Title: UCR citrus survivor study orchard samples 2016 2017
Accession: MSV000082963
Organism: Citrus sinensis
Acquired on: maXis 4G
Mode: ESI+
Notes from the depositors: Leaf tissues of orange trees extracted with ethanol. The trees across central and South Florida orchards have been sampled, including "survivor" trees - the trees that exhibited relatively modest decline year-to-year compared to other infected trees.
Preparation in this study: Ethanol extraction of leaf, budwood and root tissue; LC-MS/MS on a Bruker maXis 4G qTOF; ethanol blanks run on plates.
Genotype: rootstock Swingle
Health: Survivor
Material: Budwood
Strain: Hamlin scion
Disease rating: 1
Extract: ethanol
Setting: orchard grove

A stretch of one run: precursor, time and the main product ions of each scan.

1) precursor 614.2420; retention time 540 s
#mz,abundance
105.0354,8
270.0732,7
273.2638,5
285.0725,7
286.0736,10
287.0904,5
288.0770,6
297.1195,4
300.0851,4
302.1009,19
303.1090,9
312.0879,5
313.1531,12
325.2330,8
333.2225,5
341.8571,5
347.3777,5
368.1577,14
420.8481,4
426.8432,5
450.8568,5
469.8775,5
473.9121,5
499.9442,5
502.1408,5
507.5132,5
520.7394,6
546.1750,8
570.6544,5
570.8042,6
573.0208,5
575.9191,5
602.2467,5
603.4449,5
612.3751,5
614.2410,100

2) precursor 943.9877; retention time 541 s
#mz,abundance
213.8947,9
277.0161,6
282.9770,8
303.1711,5
358.8732,5
359.8894,8
410.9069,6
469.4569,6
505.2245,6
532.2436,6
603.7820,10
641.8708,6
647.8875,5
668.9099,5
675.9404,6
677.7269,8
682.8251,6
691.9395,5
708.9223,5
715.7121,5
719.0936,6
736.8334,6
748.2791,7
756.6896,6
759.6505,7
766.8224,5
770.8029,7
793.7645,5
832.7240,6
887.6174,6
891.2758,9
939.9854,6
940.1372,5
941.4949,6
942.4587,10
943.9886,100

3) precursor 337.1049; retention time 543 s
#mz,abundance
117.0977,13
185.1540,12
210.9957,9
212.9849,11
214.1392,8
229.9075,11
239.1683,7
253.1198,10
260.9287,11
274.9872,9
297.0522,11
308.8753,6
308.9056,20
309.9152,10
310.8621,8
310.9110,18
311.8780,16
314.1408,15
315.1711,11
319.3908,11
319.6864,6
319.8123,13
319.9453,18
321.3805,14
324.0023,15
327.1953,12
329.8861,10
330.9704,6
335.1570,11
335.2327,9
335.3017,12
337.1052,100

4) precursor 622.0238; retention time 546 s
#mz,abundance
157.1636,7
191.9596,6
200.1527,7
274.8807,7
288.9297,6
301.2277,5
311.0034,6
349.2582,6
359.8693,7
360.1504,7
391.8527,6
392.3713,6
393.9500,6
408.8102,7
409.2676,6
434.8173,7
446.6545,7
462.0536,7
476.0160,6
477.8422,6
483.7881,6
490.2997,6
491.2039,6
491.9668,7
497.2012,6
526.8514,7
534.2826,7
539.4733,8
555.1503,7
558.0240,10
564.4212,7
571.7250,7
575.2604,7
614.4004,6
619.7520,6
622.0324,100

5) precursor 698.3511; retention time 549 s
#mz,abundance
153.0407,6
173.1202,4
262.2271,4
331.6862,5
342.8365,4
348.8695,6
391.8954,5
412.0222,4
422.8517,4
453.6906,4
473.7809,4
479.9703,4
498.2712,4
504.1815,4
510.2472,4
512.8248,4
519.4965,6
528.9526,5
529.2178,4
534.7907,4
561.3070,5
568.2542,7
577.6232,5
583.2664,7
595.7865,5
612.7960,10
615.2476,5
618.3222,4
624.2830,7
633.2531,10
634.5287,5
645.3644,6
681.3481,4
695.1198,5
695.4318,4
698.3516,100

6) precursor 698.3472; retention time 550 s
#mz,abundance
89.0577,4
169.0452,4
199.0145,5
257.0944,5
267.7590,4
271.1725,4
275.1722,5
300.9284,4
308.0669,4
343.0282,4
393.3184,4
431.3484,4
436.3217,5
497.2171,4
501.5365,4
504.3201,4
519.2761,6
520.2007,5
521.2909,4
528.2344,4
529.2144,5
542.2358,4
546.8022,5
556.2260,4
563.2084,4
568.2484,5
568.4953,4
577.9177,4
581.2554,5
590.8089,7
624.2810,4
632.7383,5
651.0822,4
694.9366,5
695.4612,4
698.3561,100

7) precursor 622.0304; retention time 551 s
#mz,abundance
83.0887,14
121.1011,11
131.0925,14
194.1126,9
195.0056,10
247.0810,9
259.0938,9
269.9339,9
288.9435,12
311.9828,10
329.9531,11
342.2018,11
349.3245,12
368.8821,10
380.2401,11
381.3461,12
396.9898,14
398.8547,9
441.4077,14
448.6725,14
513.0558,9
513.3176,10
519.7864,9
523.1552,17
528.2319,10
532.7534,9
566.0964,13
576.6665,14
577.7680,9
589.5338,9
597.3630,15
607.1338,9
611.7256,10
619.4019,11
619.7921,10
622.0275,100

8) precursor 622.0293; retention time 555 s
#mz,abundance
163.1577,67
177.0264,75
192.1430,69
263.1868,51
267.9373,56
289.9583,49
293.8718,53
337.1128,55
352.8690,47
362.9585,64
381.1961,100
385.9362,47
388.3491,60
396.1360,51
398.8497,47
428.8291,45
430.8377,47
442.1467,78
446.1220,65
452.8455,76
465.8286,49
472.2260,56
479.8004,65
515.2397,47
540.0119,76
543.0756,60
546.7620,47
556.2688,53
561.2911,78
561.9523,47
579.2628,49
594.0228,55
598.0860,71
601.2928,65
601.4337,53
618.7850,55

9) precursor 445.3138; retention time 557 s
#mz,abundance
129.0398,4
155.0080,4
181.0291,4
183.1759,10
187.0444,4
187.0954,8
191.1779,3
241.2161,80
242.2188,15
250.9854,4
253.0942,5
259.0939,3
260.9566,4
295.2020,3
308.8904,3
316.9042,4
328.8814,4
331.2094,4
334.1143,27
335.1258,68
336.1301,7
337.1364,5
346.1714,4
353.1804,3
365.3286,4
378.1770,6
389.1393,4
397.8584,5
400.7594,4
403.1859,100
404.1892,20
405.1927,4
421.1944,6
427.3055,18
429.2965,3
434.3416,4

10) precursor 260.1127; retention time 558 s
#mz,abundance
99.1124,68
138.0598,50
174.0667,41
181.0841,39
185.0099,38
189.0563,100
192.9404,36
193.0514,48
199.9187,45
202.0375,38
202.9761,39
203.0343,38
203.0696,57
208.1179,79
212.0770,41
215.0376,38
217.0552,39
223.9297,54
224.0771,89
225.0877,39
229.0496,68
230.0585,45
233.0859,52
237.9414,52
241.0337,41
248.9357,52
249.0987,52
251.1529,45
253.9562,86
254.9342,34

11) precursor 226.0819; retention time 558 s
#mz,abundance
81.0699,13
85.0655,24
90.9780,8
95.0857,19
100.9919,14
112.9934,8
119.0044,24
131.0011,48
132.0032,12
137.1345,10
143.9603,28
149.0122,92
151.0103,10
160.9869,8
167.0248,41
184.9870,9
188.0388,16
191.0434,9
194.0602,8
194.1241,9
200.0686,10
200.9130,10
202.1475,10
202.9851,11
203.0589,8
203.1354,100
203.2489,21
204.1527,11
212.0730,22
212.1352,66
214.0063,8
214.1504,13
215.2563,13
221.1359,10
222.1363,13
224.1518,10

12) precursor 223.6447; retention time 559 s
#mz,abundance
98.9748,11
118.0390,11
131.0083,12
135.9686,9
149.0124,45
152.0644,13
152.9554,9
162.0013,14
167.0208,19
171.0128,9
177.9793,11
185.0323,8
192.0550,12
194.1231,12
203.1331,51
205.1842,9
212.0708,11
212.1391,100
217.9591,9
221.1530,11

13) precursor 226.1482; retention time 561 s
#mz,abundance
95.0861,13
102.9553,5
112.9903,5
118.9901,6
131.0035,27
132.0124,5
149.0115,38
151.0146,6
153.0067,4
156.9799,6
161.9689,7
166.8802,5
167.0232,41
168.0613,4
174.0849,5
176.0429,5
179.9796,10
181.1240,4
185.0344,5
185.1222,5
186.0691,5
194.1249,13
202.0664,5
202.9828,7
203.1323,45
204.9666,9
206.0264,5
212.0256,6
212.0732,6
212.1361,100
213.1052,4
213.1345,10
214.1984,4
215.0757,7
223.1480,5
224.1448,12

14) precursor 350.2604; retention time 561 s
#mz,abundance
95.0836,11
112.0209,6
112.0293,10
113.0605,7
121.1009,8
125.1304,8
194.9378,5
223.0581,13
229.0946,10
230.9338,6
240.1488,16
251.2396,5
269.1125,5
271.1078,8
298.1522,4
299.8695,4
305.1220,8
312.3772,7
313.1952,5
313.2787,46
314.2631,6
316.1814,6
326.3783,7
331.2180,36
331.2853,12
331.3037,12
340.3969,7
350.2606,100

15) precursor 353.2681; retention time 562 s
#mz,abundance
81.0691,7
90.9815,6
192.8849,5
195.0378,6
205.0402,6
219.0679,8
220.2072,7
220.9337,7
243.0986,5
245.9385,4
255.9361,6
256.1002,9
257.0279,6
268.2662,8
277.9429,4
286.9266,7
290.8979,5
291.8943,6
301.8072,9
306.9090,6
311.2722,7
311.8606,5
313.1027,7
321.3702,10
330.3935,7
331.3021,10
332.2163,5
333.3104,5
335.2977,6
336.2968,7
348.8637,6
353.2729,100

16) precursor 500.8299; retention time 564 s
#mz,abundance
205.0874,1
246.1504,1
250.1651,1
270.1687,1
275.1598,1
289.1911,1
296.1628,1
297.6866,1
300.1699,1
317.2066,2
322.1985,1
344.2147,1
345.2323,1
368.2214,1
372.7392,1
373.7498,2
374.7498,1
394.2669,1
402.2821,1
413.2545,1
430.2897,2
430.7952,1
453.2481,1
477.8532,1
478.3150,1
478.8432,1
486.8293,1
492.3275,1
493.8417,1
498.4092,1
499.3229,1
500.8301,100

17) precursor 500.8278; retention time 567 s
#mz,abundance
154.0251,7
154.9492,6
233.0942,9
254.1146,7
283.8668,13
288.0317,9
295.8175,6
308.8928,7
317.2087,10
323.1368,7
330.3826,10
334.0764,7
339.1791,10
344.7200,11
346.3297,6
358.8840,8
366.8190,9
367.7372,8
381.4655,7
389.2114,7
417.7900,7
419.4676,6
430.2969,7
434.8701,10
436.8631,10
441.8460,13
442.7968,11
445.2227,8
457.0138,9
458.8338,8
458.9370,7
475.9954,7
481.3361,6
482.3876,9
498.7039,10
500.8332,100

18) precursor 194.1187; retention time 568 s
#mz,abundance
83.0867,10
155.0843,8
159.1188,9
170.9818,4
172.0144,6
172.9744,8
176.0812,14
177.1034,8
194.1176,100

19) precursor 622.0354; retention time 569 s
#mz,abundance
123.1150,8
173.1308,9
225.1137,9
236.9282,8
241.0774,13
253.2889,9
255.1156,9
258.0576,8
291.9217,9
372.0279,9
389.9525,15
391.8603,8
419.0865,8
446.8214,12
447.8851,9
471.1006,8
474.1393,10
477.9811,11
486.3591,8
488.1809,8
490.7731,8
494.0048,8
496.7711,8
531.4688,8
538.2407,11
538.6569,8
540.0128,14
549.7720,11
562.2290,8
570.7250,8
571.2472,8
573.0676,10
580.9171,8
583.9056,9
586.9721,10
622.0298,100

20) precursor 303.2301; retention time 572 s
#mz,abundance
171.9752,9
185.0804,5
207.1761,12
209.0992,12
229.0904,7
248.9355,14
251.1176,7
259.0822,5
259.2408,8
260.9026,14
262.1876,18
269.9142,15
291.9122,8
296.9471,6
298.0987,7
300.9196,5
303.2263,100

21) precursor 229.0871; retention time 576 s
#mz,abundance
83.0852,6
117.9596,5
143.9969,6
147.0456,7
152.8958,4
158.0731,7
159.0442,4
162.9744,4
163.0374,4
163.9361,4
181.9518,4
181.9785,7
186.9491,4
186.9709,5
189.1102,5
192.9518,4
200.9505,11
201.1816,6
203.9709,7
205.9716,6
211.0759,9
213.0566,5
214.0594,4
222.9371,4
226.9558,4
229.0904,100

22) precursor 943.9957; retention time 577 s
#mz,abundance
188.9184,9
313.2750,7
326.2140,6
332.1941,6
332.2793,6
417.0040,7
441.1596,7
451.4982,9
487.7713,6
493.7379,7
497.2035,8
534.1947,6
578.9176,7
617.2208,9
637.3166,9
637.7995,12
695.7197,6
730.3147,7
733.7131,9
739.0059,6
740.1378,8
742.2359,7
764.5515,8
779.6531,6
792.6465,10
816.2768,7
816.7869,7
828.9913,6
857.2589,9
866.0372,9
883.3392,10
892.4304,9
895.1133,7
904.0339,6
940.0126,8
943.9977,100

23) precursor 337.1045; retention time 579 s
#mz,abundance
165.0537,13
171.0250,13
175.9483,7
181.0896,9
193.1932,10
197.0508,9
207.1168,12
212.9239,10
246.9152,8
249.0136,6
267.1967,8
286.9583,9
290.1744,10
291.1389,7
292.0022,5
293.0882,8
306.8776,11
308.9056,22
310.8419,6
315.1312,18
318.1445,8
318.2277,9
326.9264,8
330.0221,11
337.1047,100

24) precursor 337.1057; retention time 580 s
#mz,abundance
95.0869,9
135.0102,12
159.1211,11
160.9793,7
169.8688,8
185.0506,18
191.1801,9
198.1999,6
215.0632,9
235.1658,7
252.8730,7
258.9474,11
265.1338,13
290.8976,7
293.0879,7
294.8745,6
296.8347,4
301.2972,8
308.1353,11
310.8523,11
313.3054,9
317.2411,5
320.0353,7
326.9231,7
331.1910,8
331.2211,8
335.0940,18
335.1932,18
337.1084,100

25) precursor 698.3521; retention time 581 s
#mz,abundance
115.0773,3
164.9894,3
224.1252,4
228.1482,2
248.1811,3
281.1876,3
309.8144,2
337.0741,3
394.8442,3
409.3228,3
412.8364,2
414.2643,2
435.8221,4
437.1658,3
441.3241,3
456.7955,3
464.8638,2
475.8560,4
493.0534,3
504.2204,3
506.2815,4
528.2520,2
530.7430,2
531.4357,2
534.9398,4
541.2178,2
542.2031,3
569.2561,6
581.2850,2
582.2759,3
603.1810,2
612.5908,3
624.2867,3
679.3159,4
683.2422,3
698.3495,100

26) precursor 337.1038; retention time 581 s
#mz,abundance
126.1398,12
135.1158,10
149.1316,7
169.1159,11
169.9226,9
182.0257,11
191.1418,8
192.9065,11
201.1817,7
215.0579,10
244.0490,10
250.8474,7
261.1934,10
272.8968,8
276.7861,11
281.0871,6
281.8719,8
289.2557,6
289.8585,10
290.9728,14
291.2271,9
294.1228,8
295.0908,7
297.2390,8
298.8884,8
300.2503,7
301.1318,9
302.8303,12
303.0949,7
316.0718,11
317.2631,17
320.0940,12
326.6879,7
335.1548,10
335.2274,8
337.1049,100

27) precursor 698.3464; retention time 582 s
#mz,abundance
131.0877,3
149.0740,2
149.1345,2
235.1733,3
242.9937,2
277.0849,3
296.1109,2
320.3893,2
324.1815,2
330.3821,2
358.1253,2
379.3477,2
398.8552,2
416.8641,4
442.8398,2
464.1791,4
477.1887,3
491.1719,2
492.2083,3
493.7554,2
504.2032,2
514.7222,3
528.2161,3
531.4986,3
540.2200,3
541.2166,3
542.2407,2
543.2284,3
543.2644,3
556.2253,3
624.2893,7
640.3112,2
680.3411,3
685.5656,2
694.7600,3
698.3497,100

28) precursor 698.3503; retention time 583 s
#mz,abundance
229.9847,2
237.1528,3
267.1858,2
301.9048,2
307.2291,3
367.0341,2
391.0734,2
437.1771,3
456.8016,3
464.1891,5
467.3093,2
504.2252,3
505.2206,3
512.2957,2
528.1497,3
528.2125,2
529.2115,4
531.2181,3
541.2202,2
543.2390,3
544.2375,3
547.7715,2
568.2496,6
570.2634,2
574.7108,2
581.2643,6
582.2675,2
597.8473,2
600.2638,3
624.2764,4
626.9437,2
632.4821,2
642.2905,3
679.4969,2
691.6833,2
698.3493,100

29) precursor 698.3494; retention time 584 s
#mz,abundance
131.0692,3
292.8948,3
362.1437,2
401.0712,2
426.4258,3
426.8419,2
428.1534,3
437.1633,3
454.8330,3
478.2204,4
499.4971,3
503.5814,4
504.1198,3
518.2582,3
527.2202,2
528.2184,8
540.2245,3
553.2169,2
555.2432,4
560.2055,2
568.2529,4
578.7670,3
581.2623,4
585.3810,4
590.6755,3
597.7314,3
617.7462,3
624.2900,7
625.2836,2
626.4576,2
643.2809,3
664.1036,3
665.0280,3
685.7720,2
696.7794,3
698.3462,100

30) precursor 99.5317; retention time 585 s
#mz,abundance
79.0166,25
87.0068,29
88.0241,100
89.1212,22
97.0117,82
98.0083,22
